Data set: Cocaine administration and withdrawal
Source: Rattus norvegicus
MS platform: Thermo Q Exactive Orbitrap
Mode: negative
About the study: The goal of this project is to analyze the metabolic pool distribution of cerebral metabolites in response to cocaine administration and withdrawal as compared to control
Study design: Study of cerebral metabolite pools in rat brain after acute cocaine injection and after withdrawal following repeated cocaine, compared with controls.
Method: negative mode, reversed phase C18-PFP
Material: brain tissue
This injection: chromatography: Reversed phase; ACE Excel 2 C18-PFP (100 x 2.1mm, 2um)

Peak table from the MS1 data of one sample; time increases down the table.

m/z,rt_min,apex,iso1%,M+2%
299.3,5.99,2.8e4,-,-
976.4,5.99,2.7e4,28,-
318.3,5.99,1.9e4,22,-
795.5,5.99,1.3e4,-,-
158.1,5.99,9.4e3,-,-
975.2,5.99,8.6e3,-,-
855.2,5.99,7.2e3,-,-
579.4,5.99,7.2e3,-,-
950.6,5.99,6.6e3,-,-
308.5,5.99,6.4e3,-,-
563.6,5.99,6.0e3,-,-
135.0,5.99,6.0e3,-,-
764.7,6.00,3.5e4,56,-
408.5,6.00,2.2e4,-,-
834.7,6.00,1.7e4,-,-
895.9,6.00,1.7e4,-,-
375.8,6.00,1.6e4,-,-
869.1,6.00,1.5e4,-,-
943.3,6.00,1.2e4,-,-
779.2,6.00,1.1e4,-,-
882.7,6.00,1.1e4,-,-
807.5,6.00,1.0e4,-,-
755.8,6.00,9.5e3,-,-
745.0,6.00,8.5e3,-,-
797.7,6.00,8.5e3,-,-
638.6,6.00,7.9e3,-,-
441.5,6.00,6.9e3,-,-
788.8,6.00,6.5e3,-,-
273.2,6.00,6.4e3,-,-
307.3,6.00,5.7e3,-,-
355.4,6.00,3.2e4,35,-
718.6,6.00,2.1e4,-,-
922.9,6.00,1.8e4,-,-
976.0,6.00,1.5e4,-,-
845.7,6.00,1.5e4,-,-
926.0,6.00,1.4e4,-,-
981.4,6.00,1.3e4,-,-
892.7,6.00,1.3e4,-,-
899.4,6.00,1.2e4,-,-
928.9,6.00,1.2e4,-,-
428.9,6.00,1.1e4,-,-
187.1,6.00,9.0e3,-,-
406.5,6.00,8.6e3,-,-
723.4,6.00,8.5e3,-,-
941.9,6.00,8.2e3,-,-
138.1,6.00,6.0e3,-,-
584.6,6.00,5.8e3,-,-
872.4,6.01,2.5e4,-,-
184.1,6.01,2.0e4,-,-
681.6,6.01,2.0e4,57,-
650.6,6.01,1.6e4,-,-
630.8,6.01,1.6e4,-,-
756.7,6.01,1.4e4,-,-
639.3,6.01,1.2e4,-,-
674.9,6.01,1.1e4,-,-
908.7,6.01,1.0e4,-,-
618.8,6.01,1.0e4,-,-
374.6,6.01,7.4e3,-,-
852.6,6.02,1.7e4,50,-
724.9,6.02,1.6e4,-,-
555.7,6.02,1.1e4,-,-
666.4,6.02,1.1e4,-,-
159.0,6.02,9.2e3,-,-
473.4,6.02,9.1e3,-,-
652.0,6.02,7.9e3,-,-
453.5,6.02,7.8e3,-,-
607.0,6.02,7.4e3,-,-
624.7,6.02,6.4e3,-,-
424.6,6.02,6.0e3,-,-
435.3,6.02,1.7e4,33,-
566.4,6.02,1.6e4,-,-
665.7,6.02,1.5e4,-,-
452.4,6.02,1.5e4,-,-
687.5,6.02,1.4e4,-,-
567.5,6.02,1.1e4,55,-
921.9,6.02,1.1e4,-,-
805.8,6.02,9.6e3,-,-
668.5,6.02,9.6e3,41,-
968.7,6.02,9.5e3,-,-
746.4,6.02,8.8e3,-,-
603.9,6.02,8.6e3,-,-
600.7,6.02,7.7e3,-,-
651.0,6.02,7.7e3,-,-
498.2,6.02,7.4e3,-,-
652.7,6.02,7.3e3,-,-
954.5,6.02,5.8e3,-,-
639.8,6.02,5.7e3,-,-
395.6,6.03,3.6e4,-,-
958.5,6.03,2.1e4,-,-
664.9,6.03,2.0e4,-,-
972.7,6.03,1.9e4,-,-
761.7,6.03,1.9e4,-,-
883.8,6.03,1.8e4,84,-
309.4,6.03,1.8e4,-,-
952.9,6.03,1.6e4,-,-
918.5,6.03,1.5e4,-,-
816.7,6.03,1.4e4,-,-
982.6,6.03,1.4e4,-,-
719.6,6.03,1.2e4,-,-
907.4,6.03,1.2e4,-,-
